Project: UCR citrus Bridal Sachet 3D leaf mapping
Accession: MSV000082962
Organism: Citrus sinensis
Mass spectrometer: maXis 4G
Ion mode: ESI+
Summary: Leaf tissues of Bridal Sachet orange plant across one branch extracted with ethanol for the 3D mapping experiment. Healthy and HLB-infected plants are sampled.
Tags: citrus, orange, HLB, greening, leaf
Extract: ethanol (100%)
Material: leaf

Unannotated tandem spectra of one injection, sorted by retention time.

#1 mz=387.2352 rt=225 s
• 387.2339 : 1.000
• 385.2151 : 0.063
• 205.1344 : 0.029
• 338.0764 : 0.028
• 266.9763 : 0.024
• 277.1611 : 0.024
• 376.0947 : 0.022
• 373.0995 : 0.021
• 95.0875 : 0.021
• 189.0048 : 0.020

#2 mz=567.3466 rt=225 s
• 567.3522 : 1.000
• 355.1953 : 0.404
• 224.0995 : 0.264
• 127.0372 : 0.232
• 327.2035 : 0.183
• 318.0931 : 0.144
• 454.2652 : 0.118
• 242.1162 : 0.110
• 157.0930 : 0.108
• 539.3666 : 0.104

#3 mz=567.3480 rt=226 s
• 567.3472 : 1.000
• 242.1098 : 0.417
• 327.2024 : 0.403
• 355.1978 : 0.322
• 283.0598 : 0.227
• 249.0588 : 0.216
• 224.1055 : 0.212
• 539.3533 : 0.187
• 454.2669 : 0.154
• 301.2673 : 0.150

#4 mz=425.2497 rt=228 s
• 425.2460 : 1.000
• 423.2297 : 0.149
• 111.0486 : 0.078
• 117.0894 : 0.070
• 225.0739 : 0.070
• 101.0958 : 0.065
• 414.1860 : 0.065
• 361.0508 : 0.062
• 423.2884 : 0.062
• 408.1406 : 0.059

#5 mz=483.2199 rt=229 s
• 483.2192 : 1.000
• 311.1440 : 0.122
• 121.0972 : 0.078
• 94.0732 : 0.058
• 293.1315 : 0.054
• 125.0600 : 0.046
• 418.1349 : 0.045
• 169.1521 : 0.043
• 481.1170 : 0.041
• 345.1710 : 0.038

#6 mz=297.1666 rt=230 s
• 297.1659 : 1.000
• 145.1240 : 0.202
• 177.1270 : 0.089
• 87.0805 : 0.078
• 168.0393 : 0.078
• 281.2306 : 0.066
• 251.2061 : 0.063
• 279.1573 : 0.063
• 83.0872 : 0.055
• 109.0997 : 0.055

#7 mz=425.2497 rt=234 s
• 425.2515 : 1.000
• 383.6705 : 0.157
• 258.0800 : 0.130
• 299.0832 : 0.075
• 360.1748 : 0.075
• 89.0594 : 0.068
• 141.0898 : 0.068
• 296.1411 : 0.068
• 203.1842 : 0.066
• 219.1214 : 0.066

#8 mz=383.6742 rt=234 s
• 383.6736 : 1.000
• 374.6714 : 0.118
• 368.6688 : 0.075
• 375.1722 : 0.050
• 360.6731 : 0.037
• 370.1832 : 0.023
• 313.1318 : 0.023
• 369.6816 : 0.022
• 304.1305 : 0.018
• 354.6702 : 0.016

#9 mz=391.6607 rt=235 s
• 391.6570 : 1.000
• 382.6550 : 0.205
• 223.0498 : 0.158
• 365.0515 : 0.154
• 194.0679 : 0.150
• 124.0875 : 0.124
• 376.1353 : 0.124
• 377.6748 : 0.115
• 345.1259 : 0.111
• 377.1545 : 0.111

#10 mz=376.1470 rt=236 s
• 376.1467 : 1.000
• 130.0627 : 0.103
• 170.0623 : 0.057
• 131.0683 : 0.052
• 374.1564 : 0.042
• 299.1088 : 0.027
• 138.1291 : 0.027
• 225.0715 : 0.027
• 329.1226 : 0.026
• 83.0474 : 0.025

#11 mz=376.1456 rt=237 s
• 376.1476 : 1.000
• 130.0657 : 0.214
• 170.0566 : 0.040
• 301.1288 : 0.036
• 233.0855 : 0.033
• 296.1301 : 0.033
• 170.0712 : 0.032
• 324.1194 : 0.032
• 211.1225 : 0.030
• 298.1290 : 0.030

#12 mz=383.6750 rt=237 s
• 383.6770 : 1.000
• 374.6667 : 0.249
• 375.1732 : 0.134
• 368.6720 : 0.125
• 176.0560 : 0.073
• 360.6757 : 0.067
• 130.0394 : 0.065
• 234.1259 : 0.057
• 290.1057 : 0.055
• 206.1019 : 0.052

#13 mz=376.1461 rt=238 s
• 376.1449 : 1.000
• 130.0639 : 0.194
• 228.0876 : 0.067
• 271.0685 : 0.066
• 354.1618 : 0.054
• 262.0711 : 0.048
• 278.0547 : 0.042
• 365.1383 : 0.040
• 176.0679 : 0.039
• 178.0582 : 0.038

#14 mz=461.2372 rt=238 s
• 281.1732 : 1.000
• 207.1328 : 0.252
• 376.6525 : 0.159
• 282.1775 : 0.105
• 376.1472 : 0.102
• 109.0273 : 0.095
• 119.0875 : 0.087
• 348.6575 : 0.075
• 161.1345 : 0.065
• 369.1836 : 0.060

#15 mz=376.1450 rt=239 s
• 376.1476 : 1.000
• 130.0671 : 0.288
• 267.0815 : 0.144
• 209.0274 : 0.140
• 345.1204 : 0.140
• 368.1368 : 0.140
• 189.0967 : 0.136
• 361.1115 : 0.119
• 203.0577 : 0.114
• 250.0914 : 0.114

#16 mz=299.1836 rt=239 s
• 297.1688 : 1.000
• 259.0107 : 0.937
• 283.1880 : 0.844
• 282.1192 : 0.781
• 95.0514 : 0.719
• 161.1265 : 0.719
• 269.1336 : 0.687
• 279.1444 : 0.656
• 147.1247 : 0.625
• 279.2319 : 0.625

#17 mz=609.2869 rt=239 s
• 449.2894 : 1.000
• 607.2789 : 0.857
• 439.1636 : 0.814
• 309.1400 : 0.714
• 553.3044 : 0.700
• 181.1230 : 0.657
• 175.1525 : 0.614
• 419.2069 : 0.614
• 360.2771 : 0.585
• 289.0519 : 0.571

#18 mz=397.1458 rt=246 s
• 397.1455 : 1.000
• 325.1218 : 0.141
• 95.0981 : 0.060
• 363.1852 : 0.060
• 200.0948 : 0.055
• 147.0332 : 0.053
• 271.1848 : 0.051
• 369.1506 : 0.048
• 157.0945 : 0.044
• 227.1363 : 0.042

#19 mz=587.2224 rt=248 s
• 159.1158 : 1.000
• 177.1257 : 0.485
• 371.1468 : 0.278
• 117.0674 : 0.221
• 389.1562 : 0.199
• 339.1705 : 0.144
• 267.1398 : 0.143
• 407.1762 : 0.115
• 160.1187 : 0.095
• 183.1198 : 0.090

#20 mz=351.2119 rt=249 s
• 351.2133 : 1.000
• 167.0034 : 0.041
• 167.0216 : 0.038
• 291.1071 : 0.028
• 193.0211 : 0.027
• 208.0972 : 0.027
• 297.1322 : 0.027
• 220.0295 : 0.022
• 237.0701 : 0.022
• 265.1350 : 0.022

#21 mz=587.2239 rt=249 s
• 159.1154 : 1.000
• 371.1456 : 0.190
• 407.1639 : 0.165
• 177.1295 : 0.152
• 160.1195 : 0.143
• 389.1545 : 0.125
• 305.2476 : 0.106
• 490.1164 : 0.099
• 118.0739 : 0.093
• 339.1753 : 0.093

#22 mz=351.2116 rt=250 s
• 351.2130 : 1.000
• 101.0614 : 0.153
• 278.1144 : 0.129
• 182.9975 : 0.116
• 278.1394 : 0.105
• 331.2324 : 0.097
• 304.1877 : 0.094
• 260.1216 : 0.081
• 233.1485 : 0.062
• 294.1251 : 0.062

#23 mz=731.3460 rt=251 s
• 731.3477 : 1.000
• 729.3682 : 0.144
• 349.1400 : 0.125
• 177.0510 : 0.109
• 289.1891 : 0.109
• 545.2074 : 0.106
• 728.3956 : 0.106
• 282.0701 : 0.103
• 133.1112 : 0.100
• 80.9333 : 0.094

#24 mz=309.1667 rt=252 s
• 309.1681 : 1.000
• 204.1098 : 0.099
• 283.1055 : 0.094
• 156.0880 : 0.066
• 175.1358 : 0.066
• 181.0036 : 0.066
• 133.1020 : 0.064
• 162.1333 : 0.064
• 193.0802 : 0.064
• 258.1862 : 0.061

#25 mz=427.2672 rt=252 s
• 427.2627 : 1.000
• 117.0909 : 0.273
• 425.2482 : 0.227
• 250.1595 : 0.157
• 197.0718 : 0.149
• 311.1270 : 0.132
• 107.0863 : 0.107
• 137.0577 : 0.103
• 425.3292 : 0.103
• 105.0306 : 0.099

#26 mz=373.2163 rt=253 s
• 373.2191 : 1.000
• 325.1240 : 0.185
• 293.1292 : 0.122
• 297.0919 : 0.118
• 284.1244 : 0.109
• 326.1271 : 0.105
• 156.0374 : 0.082
• 172.2239 : 0.060
• 179.0644 : 0.060
• 235.0562 : 0.060

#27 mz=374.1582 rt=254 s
• 325.1278 : 1.000
• 333.1193 : 0.657
• 374.1527 : 0.426
• 244.0959 : 0.412
• 252.0948 : 0.235
• 237.0858 : 0.191
• 95.0873 : 0.162
• 167.0240 : 0.155
• 275.0287 : 0.141
• 224.9903 : 0.123

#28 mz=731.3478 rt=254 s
• 731.3463 : 1.000
• 569.2946 : 0.178
• 95.0909 : 0.077
• 270.1871 : 0.065
• 173.0955 : 0.050
• 351.2512 : 0.049
• 728.3377 : 0.048
• 729.3466 : 0.046
• 127.0398 : 0.045
• 728.8420 : 0.045

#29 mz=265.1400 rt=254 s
• 265.1416 : 1.000
• 221.1527 : 0.140
• 247.0652 : 0.062
• 177.1476 : 0.049
• 188.1630 : 0.047
• 263.0219 : 0.030

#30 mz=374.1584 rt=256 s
• 211.0588 : 1.000
• 196.0348 : 0.248
• 374.1582 : 0.240
• 325.1209 : 0.209
• 218.9418 : 0.190
• 231.0891 : 0.174
• 191.0704 : 0.171
• 178.0238 : 0.163
• 305.1070 : 0.163
• 252.0947 : 0.132
